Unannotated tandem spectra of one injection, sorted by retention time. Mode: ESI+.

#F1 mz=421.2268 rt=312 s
82.949:3 114.100:3 130.976:21 146.959:45 148.991:14 154.917:3 164.971:5 167.002:10 203.027:11 205.028:3 221.040:30 247.050:3 321.134:68 322.140:11 393.961:5 419.177:22 419.268:4 421.226:100

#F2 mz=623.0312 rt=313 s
289.932:6 290.915:4 291.927:5 331.944:10 333.940:4 351.952:8 353.947:5 393.964:22 413.971:13 415.967:12 455.984:21 457.979:6 475.989:21 477.986:35 540.004:97 541.007:10 558.015:29 620.383:5 623.031:100

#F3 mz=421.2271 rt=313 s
98.946:10 114.101:6 118.977:5 130.977:45 136.908:8 146.960:57 148.990:28 167.003:9 171.038:5 187.008:7 203.026:10 211.129:6 221.040:42 222.042:9 285.102:8 321.135:66 322.136:14 331.947:5 395.968:6 419.176:33 419.271:9 421.226:100

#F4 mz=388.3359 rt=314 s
88.046:4 114.065:8 132.078:78 133.082:6 150.090:7 283.251:100 284.255:19 388.337:15

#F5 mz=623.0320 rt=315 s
269.924:5 287.936:5 289.933:7 331.944:11 351.952:8 393.964:21 413.971:13 415.966:13 455.983:16 457.981:6 475.990:21 477.985:37 540.004:100 541.006:9 558.015:33 620.382:6 623.031:94

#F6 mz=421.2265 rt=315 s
86.944:17 98.949:37 112.965:34 114.100:33 118.975:17 130.976:100 146.960:32 148.989:65 167.003:61 205.020:29 221.036:30 223.032:23 268.288:18 321.139:34 331.948:18 393.961:21 419.267:27 421.230:41

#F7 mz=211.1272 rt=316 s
70.032:50 72.011:9 86.067:27 98.032:84 99.037:11 110.032:6 112.963:10 114.064:31 127.060:6 138.104:68 150.048:6 153.041:9 154.051:92 155.132:16 167.131:5 183.129:25 185.050:7 194.099:12 211.127:100

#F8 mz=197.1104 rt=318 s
70.032:42 71.035:11 72.048:27 98.031:75 100.048:9 112.001:7 124.086:37 127.062:7 137.086:5 141.116:18 153.046:16 154.052:100 155.053:7 169.113:37 180.083:8 195.094:15 197.111:54

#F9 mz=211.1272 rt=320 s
70.032:52 72.013:13 86.066:25 92.990:6 98.031:75 114.065:32 126.056:7 127.061:6 137.046:7 138.104:59 139.106:5 153.044:21 154.051:100 155.134:8 166.102:15 183.130:43 184.131:7 211.128:81

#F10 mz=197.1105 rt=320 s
70.033:37 72.047:20 82.037:5 91.024:8 98.032:52 100.048:13 124.087:72 126.053:6 136.088:5 137.047:7 141.115:18 149.083:5 152.086:5 153.043:10 154.052:100 155.056:26 169.113:43 180.085:6 195.096:6 197.110:56

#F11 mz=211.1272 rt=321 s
70.032:69 72.012:14 82.036:6 86.066:38 92.991:6 98.031:93 105.042:6 111.999:7 114.065:25 138.104:63 139.108:9 150.042:7 153.046:9 154.052:100 155.056:10 155.133:26 167.038:7 167.133:5 183.131:37 194.099:10 211.127:81

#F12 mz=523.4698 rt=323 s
71.052:4 81.037:15 83.055:5 85.069:6 95.057:35 109.076:15 111.088:11 123.092:8 130.977:4 137.109:11 151.128:5 169.080:5 207.195:10 211.129:6 520.304:8 521.240:11 521.312:68 523.469:100

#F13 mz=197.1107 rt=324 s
70.032:47 72.048:18 98.031:76 100.048:10 124.086:44 125.049:7 125.089:6 137.050:8 137.085:5 141.117:15 153.044:16 154.052:100 155.057:15 169.114:31 180.084:7 197.109:48

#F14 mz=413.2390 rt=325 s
95.055:5 132.077:9 154.921:7 172.934:6 210.951:7 228.962:24 246.974:19 297.267:100 298.271:13 303.005:27 309.268:8

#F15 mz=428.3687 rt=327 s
309.268:100 310.272:22 311.277:4 324.312:4 428.369:12

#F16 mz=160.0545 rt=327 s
115.027:23 117.031:24 118.044:5 130.040:100 131.046:9 132.057:19 142.042:10 143.049:24 144.032:5 160.054:27

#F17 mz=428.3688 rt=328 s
309.269:100 310.272:25 311.285:6 324.313:13 428.369:15

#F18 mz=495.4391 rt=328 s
97.073:7 109.074:7 123.091:6 132.077:5 142.917:8 171.040:8 212.041:8 223.034:5 225.153:5 230.053:6 297.268:100 298.271:13 311.283:8 493.281:7 493.335:8 495.439:17

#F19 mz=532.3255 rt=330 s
102.063:8 311.284:100 312.287:19 408.338:5 529.350:4 532.324:25

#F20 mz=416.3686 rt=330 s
136.907:4 283.251:11 297.267:100 298.271:27 416.368:11

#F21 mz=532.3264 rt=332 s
95.057:6 102.064:10 123.016:7 194.982:6 311.285:100 312.289:32 384.219:7 529.357:8 530.347:9 532.328:33

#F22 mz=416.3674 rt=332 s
246.974:6 283.251:60 284.254:17 297.267:100 298.270:22 416.369:12

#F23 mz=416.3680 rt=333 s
154.920:4 172.932:4 228.962:7 283.251:93 284.254:38 297.268:100 298.270:24 416.368:15

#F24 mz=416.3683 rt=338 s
88.045:5 114.066:9 132.077:71 133.081:8 150.089:8 311.284:100 312.287:26 416.369:25

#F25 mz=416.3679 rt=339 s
88.046:4 114.064:10 132.078:86 133.082:9 150.091:4 311.284:100 312.288:28 416.368:21

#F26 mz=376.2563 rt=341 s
86.030:20 117.044:28 119.060:75 120.064:11 129.046:7 131.061:24 132.064:5 143.065:4 145.078:100 146.082:15 157.079:8 159.096:55 160.099:9 171.096:6 185.114:13 376.257:14

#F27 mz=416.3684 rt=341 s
88.046:5 114.066:8 132.078:82 133.080:5 311.285:100 312.288:25 416.369:22

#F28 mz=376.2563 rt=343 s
86.030:18 117.044:25 119.060:63 120.063:5 131.061:19 143.063:5 145.078:100 146.082:12 157.080:5 159.095:44 160.098:7 171.096:5 185.113:7 376.256:10

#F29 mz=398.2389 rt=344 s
136.908:1 192.939:1 228.963:1 246.973:1 305.234:1 340.351:1 396.161:1 396.221:3 398.238:100

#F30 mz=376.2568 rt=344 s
86.030:15 117.043:25 119.059:75 120.064:8 131.061:19 143.061:4 145.078:100 146.082:13 157.079:5 159.095:52 160.098:9 185.114:5 376.255:9

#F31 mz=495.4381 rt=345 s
85.070:5 95.056:9 97.073:7 109.074:10 123.091:6 132.078:68 150.090:53 151.093:5 212.042:70 213.045:4 230.054:100 231.058:8 232.052:5 311.283:53 312.287:10 416.364:9 495.437:20

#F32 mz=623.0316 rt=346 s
289.932:7 291.928:4 331.944:11 351.952:7 353.947:4 373.956:4 393.963:18 413.970:13 415.967:13 455.982:17 457.978:6 475.990:19 477.985:36 540.004:100 541.007:10 558.016:29 623.031:98

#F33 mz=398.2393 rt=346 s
97.036:4 119.061:4 131.061:3 136.907:3 210.953:3 228.963:5 264.986:4 283.250:5 396.222:8 398.239:100

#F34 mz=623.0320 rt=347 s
287.936:5 289.931:7 290.916:4 331.945:12 351.951:7 353.947:5 393.964:21 413.972:13 415.967:14 455.982:20 457.979:6 475.990:20 477.986:32 478.985:4 540.004:95 541.006:9 558.015:31 623.032:100

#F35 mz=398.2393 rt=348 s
131.060:4 154.921:4 159.095:5 171.045:4 172.933:5 190.950:3 228.958:7 246.970:3 283.251:3 303.007:3 311.283:24 312.285:4 398.238:100

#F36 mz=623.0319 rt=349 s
269.925:5 289.932:6 290.916:4 329.947:4 331.944:11 351.952:9 353.947:5 373.958:4 393.964:21 395.960:5 413.971:15 415.966:13 455.983:19 457.978:6 475.990:22 477.986:39 540.004:100 541.006:10 558.015:31 559.018:4 623.031:93

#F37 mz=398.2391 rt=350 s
108.014:4 136.908:3 159.096:5 227.158:3 284.989:3 311.284:29 312.285:8 398.239:100

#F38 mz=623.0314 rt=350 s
269.924:4 289.931:8 290.915:5 291.928:4 329.949:5 331.945:12 351.951:9 353.947:4 373.957:5 393.964:23 395.960:4 413.970:17 415.967:14 455.984:20 457.979:7 475.990:21 477.987:37 478.986:5 540.005:100 541.007:10 558.015:34 623.032:94

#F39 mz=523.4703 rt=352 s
67.021:9 69.038:4 71.055:9 81.038:12 83.054:3 85.071:12 93.039:4 95.056:32 96.061:5 97.074:8 109.074:21 110.077:4 111.090:8 123.092:19 137.109:15 151.127:7 197.110:4 207.193:7 225.203:5 325.301:5 521.309:4 523.471:100

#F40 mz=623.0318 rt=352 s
289.932:6 291.927:4 331.946:11 351.953:8 353.947:4 393.965:22 413.971:14 415.967:14 455.983:20 457.980:6 475.990:22 477.986:37 540.004:95 541.006:10 558.015:30 623.032:100

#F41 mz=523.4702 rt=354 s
67.023:3 69.037:7 70.034:3 71.054:6 81.039:25 83.057:6 85.069:10 95.057:37 97.073:10 109.074:29 111.089:8 123.091:14 124.095:4 125.107:6 137.109:16 151.124:12 207.200:9 225.205:8 311.287:17 312.291:3 325.299:9 523.470:100

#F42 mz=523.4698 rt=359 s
69.037:9 70.043:4 71.054:3 81.038:17 83.056:7 85.071:9 95.056:27 97.071:3 109.073:13 111.090:10 123.092:19 137.108:9 151.126:3 165.147:5 207.192:10 225.203:3 311.283:4 483.231:11 484.236:3 523.469:100

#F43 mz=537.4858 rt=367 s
81.040:6 83.054:10 95.056:41 109.074:22 123.090:22 137.108:13 151.124:13 165.148:5 256.251:27 264.255:7 283.254:6 284.279:5 296.323:5 311.284:13 339.317:23 369.325:8 535.281:5 537.485:100

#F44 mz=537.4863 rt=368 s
71.052:10 81.038:13 83.055:13 85.070:9 95.058:17 97.074:8 109.074:23 111.089:14 123.092:17 137.108:20 151.124:6 165.142:8 215.128:7 221.208:9 256.251:13 283.251:7 284.282:7 311.286:10 339.318:28 535.293:5 535.337:5 537.486:100

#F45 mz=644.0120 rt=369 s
111.090:6 134.032:6 220.118:4 283.252:15 284.252:5 311.285:6 437.190:4 523.470:8 524.486:5 545.456:10 640.393:8 641.334:5 641.407:100 642.410:50 644.017:18

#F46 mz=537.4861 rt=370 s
71.053:11 81.038:8 83.054:8 85.070:6 95.057:30 109.074:22 123.091:15 125.108:7 137.108:7 139.124:5 151.125:6 225.024:13 239.222:8 256.249:14 283.251:7 284.286:11 284.998:10 299.051:11 311.283:10 355.061:6 356.058:8 537.484:100

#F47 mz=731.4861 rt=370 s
194.984:100 537.487:14 538.488:6 559.468:4 731.484:15

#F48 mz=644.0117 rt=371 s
220.112:4 283.251:8 311.286:5 523.471:14 524.469:5 545.451:9 640.397:6 641.408:100 642.413:56 644.012:11

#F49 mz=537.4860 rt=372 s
83.053:7 85.070:9 95.056:38 97.072:9 109.074:30 123.090:13 137.109:14 223.047:16 225.028:28 256.251:14 266.984:8 283.248:8 284.287:14 284.996:28 287.001:8 299.049:19 303.013:8 311.287:13 355.060:32 356.064:13 357.057:16 537.485:100

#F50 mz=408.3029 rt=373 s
80.988:14 93.998:27 95.000:6 108.016:6 136.048:9 150.065:18 151.073:6 164.084:18 165.084:7 166.063:6 178.101:27 192.116:7 197.112:6 206.136:24 236.148:8 248.146:7 250.163:100 251.167:22 266.159:20 267.162:6 406.230:7

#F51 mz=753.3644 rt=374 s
184.054:2 194.983:2 198.956:8 216.969:3 360.190:2 365.203:1 437.196:1 475.238:1 495.440:1 497.221:1 523.467:1 524.475:1 558.268:1 559.275:1 750.451:1 751.458:1 751.528:1 753.364:100

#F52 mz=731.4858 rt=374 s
194.985:100 537.487:16 538.491:7 731.483:10

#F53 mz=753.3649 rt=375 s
109.074:1 184.055:2 194.984:7 198.957:25 216.970:4 475.251:2 496.438:1 497.217:2 498.226:1 523.472:3 542.288:1 558.273:2 750.456:2 751.392:2 753.364:100

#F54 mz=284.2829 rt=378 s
88.046:7 97.072:1 102.063:10 116.081:4 121.074:1 130.099:2 144.117:1 149.110:1 158.129:2 172.150:2 200.183:2 284.283:100

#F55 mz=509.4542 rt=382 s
67.020:12 71.052:11 81.039:15 83.055:7 85.071:17 95.058:18 96.059:9 109.074:16 111.090:15 123.090:10 137.109:16 145.074:7 151.125:7 187.057:10 209.111:7 211.185:12 256.248:43 257.252:11 274.270:7 283.251:50 507.452:8 509.455:100

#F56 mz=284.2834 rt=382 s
74.027:1 81.038:1 83.055:1 86.027:1 88.045:10 95.057:1 96.052:1 100.048:1 102.064:10 111.089:1 116.081:4 121.076:1 130.099:2 135.093:1 144.115:2 172.147:1 186.167:1 200.187:1 214.198:1 228.216:1 240.250:1 284.283:100

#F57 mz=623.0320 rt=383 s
289.931:7 290.916:4 331.943:12 351.951:10 373.957:4 393.964:22 413.972:14 415.966:12 455.982:19 457.979:6 475.990:22 477.985:38 540.004:100 541.007:10 558.015:31 623.031:95

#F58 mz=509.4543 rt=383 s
67.020:5 79.022:6 81.038:16 83.057:9 85.070:10 95.056:48 96.060:6 97.071:7 109.074:25 110.077:5 111.090:15 119.058:5 121.077:5 123.091:19 131.062:8 137.110:9 151.124:8 211.189:11 256.250:34 283.251:37 284.257:7 509.452:100

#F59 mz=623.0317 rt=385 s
269.925:4 287.936:5 289.932:8 290.918:5 291.928:4 329.947:5 331.944:11 333.941:4 351.951:9 353.947:5 393.964:22 413.971:14 415.966:14 455.983:20 457.979:6 475.990:21 477.986:33 478.986:4 540.004:100 541.007:10 558.015:33 623.032:97

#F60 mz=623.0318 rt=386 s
269.923:5 287.936:5 289.931:7 311.937:4 329.948:5 331.944:12 351.953:9 353.947:5 373.957:5 393.964:25 395.963:5 413.971:17 415.966:15 455.984:21 457.977:7 475.990:24 477.986:42 478.984:4 540.004:100 541.007:10 558.015:34 623.032:94

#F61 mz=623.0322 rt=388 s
287.936:4 289.931:9 290.916:5 329.947:5 331.944:12 351.952:8 353.948:5 373.957:6 393.964:23 395.959:5 413.971:15 415.967:12 455.983:21 457.978:6 475.990:23 477.986:38 540.004:100 541.007:9 558.015:33 623.032:98

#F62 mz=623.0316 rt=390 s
269.925:4 289.931:7 331.945:10 351.952:9 353.948:4 373.957:4 393.964:23 395.959:4 413.972:13 415.968:13 455.983:20 457.978:6 475.989:23 477.986:38 540.004:100 541.005:9 558.015:33 623.032:95

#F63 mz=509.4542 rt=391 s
69.036:7 71.052:8 81.039:18 83.054:11 85.071:15 95.057:41 97.071:14 109.075:26 110.077:4 111.090:8 119.060:7 123.092:14 129.044:4 137.109:13 145.077:15 151.125:4 211.189:7 256.249:22 283.252:20 284.255:4 507.360:11 509.453:100

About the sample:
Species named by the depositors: Skin microbe isolates
MS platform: impact HD
Preparation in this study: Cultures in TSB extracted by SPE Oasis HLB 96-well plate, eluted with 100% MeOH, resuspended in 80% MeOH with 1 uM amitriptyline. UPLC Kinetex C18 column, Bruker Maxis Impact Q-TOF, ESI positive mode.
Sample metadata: setting: human skin isolate; medium: TSB; extract: SPE HLB, 100% MeOH elution; material: culture extract of skin isolate
Data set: Human Skin Microbiome Isolates
